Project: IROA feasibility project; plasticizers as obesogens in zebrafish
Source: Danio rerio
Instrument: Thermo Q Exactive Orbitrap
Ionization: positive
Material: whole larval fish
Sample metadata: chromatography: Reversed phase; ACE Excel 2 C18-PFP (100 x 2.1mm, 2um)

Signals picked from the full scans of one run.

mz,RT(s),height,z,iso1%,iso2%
271.114,501,5.4e5,1,12,-
92.522,503,4.2e5,-,-,-
90.526,503,1.5e7,-,-,-
70.012,504,9.8e5,-,-,-
295.114,505,3.9e5,1,16,-
271.114,506,5.8e5,1,12,-
70.012,507,9.3e5,-,-,-
197.008,510,9.0e5,2,14,-
116.018,510,4.0e5,-,-,-
127.526,510,3.9e5,-,-,-
175.013,510,3.2e5,2,12,-
134.045,511,3.8e7,1,4,1
178.035,511,6.0e6,1,6,1
256.079,511,4.9e6,1,10,1
138.013,511,4.1e6,-,-,-
149.521,511,3.8e6,1,2,2
116.034,511,2.4e6,1,5,1
83.060,511,2.3e6,1,5,-
132.029,511,1.8e6,1,4,14
88.039,511,1.5e6,1,4,-
160.024,511,1.4e6,1,6,-
129.007,511,9.3e5,-,-,-
213.018,511,4.9e5,1,7,-
74.023,511,4.6e5,-,-,-
200.016,511,3.6e5,1,8,-
150.023,511,3.6e5,2,17,-
147.018,511,3.2e5,-,-,-
79.018,511,7.3e5,-,-,-
88.023,511,4.4e5,-,-,-
283.115,512,3.7e5,1,13,-
157.085,514,4.1e5,1,9,-
271.114,520,5.1e5,1,12,-
149.045,520,3.2e5,-,-,-
329.156,521,3.5e5,1,15,-
167.083,523,4.1e6,1,7,-
111.020,523,8.7e5,-,-,-
189.065,523,6.3e5,-,-,-
212.118,524,4.2e5,1,14,-
79.018,526,7.2e5,-,-,-
180.159,527,9.7e5,1,9,-
89.060,527,3.1e5,1,5,-
163.133,527,8.6e6,1,9,1
185.115,527,6.7e6,1,8,1
208.190,527,3.8e5,1,12,-
107.070,528,1.0e6,-,-,-
167.012,528,1.7e6,-,-,-
81.521,529,3.0e6,-,-,-
91.027,529,1.0e6,-,-,-
329.156,530,3.7e5,1,16,-
239.088,536,6.2e5,1,9,-
271.114,536,5.4e5,1,12,-
217.107,536,3.2e5,1,12,-
70.012,537,9.6e5,-,-,-
110.020,538,1.5e6,-,-,-
207.158,542,3.1e5,1,10,-
329.156,543,3.4e5,1,16,-
329.156,549,3.3e5,1,14,-
81.521,553,3.0e6,-,-,-
122.547,553,1.6e6,-,-,-
140.068,554,6.3e5,1,6,-
171.101,554,9.2e5,1,9,-
155.059,554,6.7e5,2,15,-
189.112,554,5.5e5,1,10,-
81.521,555,2.9e6,-,-,-
70.012,560,8.8e5,-,-,-
183.078,561,4.2e5,1,8,-
191.128,562,3.6e6,1,11,3
213.109,562,3.2e6,1,9,1
101.060,562,1.5e6,-,-,-
171.149,562,1.1e6,1,8,-
208.154,562,8.0e5,1,11,-
131.106,562,5.8e5,1,8,-
81.521,563,2.8e6,-,-,-
102.535,564,1.5e6,-,-,-
81.521,569,3.1e6,-,-,-
81.521,570,3.0e6,-,-,-
81.521,574,3.0e6,-,-,-
218.211,576,9.5e5,1,12,-
81.521,577,3.1e6,-,-,-
81.521,579,3.0e6,-,-,-
81.521,580,2.9e6,-,-,-
81.520,582,3.1e6,-,-,-
81.520,584,3.2e6,-,-,-
233.078,586,7.5e5,1,12,-
94.045,588,6.7e5,-,-,-
81.521,589,3.1e6,-,-,-
70.012,589,8.6e5,-,-,-
81.521,593,3.1e6,-,-,-
81.521,598,3.0e6,-,-,-
173.539,600,3.9e6,2,16,-
153.026,600,3.3e6,2,13,-
151.544,600,1.1e6,2,14,-
140.036,600,5.6e5,-,-,-
74.060,600,4.8e5,-,-,-
182.080,601,9.0e7,1,10,1
226.070,601,6.2e6,1,11,1
83.060,601,5.5e6,1,5,-
180.065,601,3.5e6,1,10,20
111.039,601,3.3e6,1,0,3
123.044,601,1.2e6,1,9,-
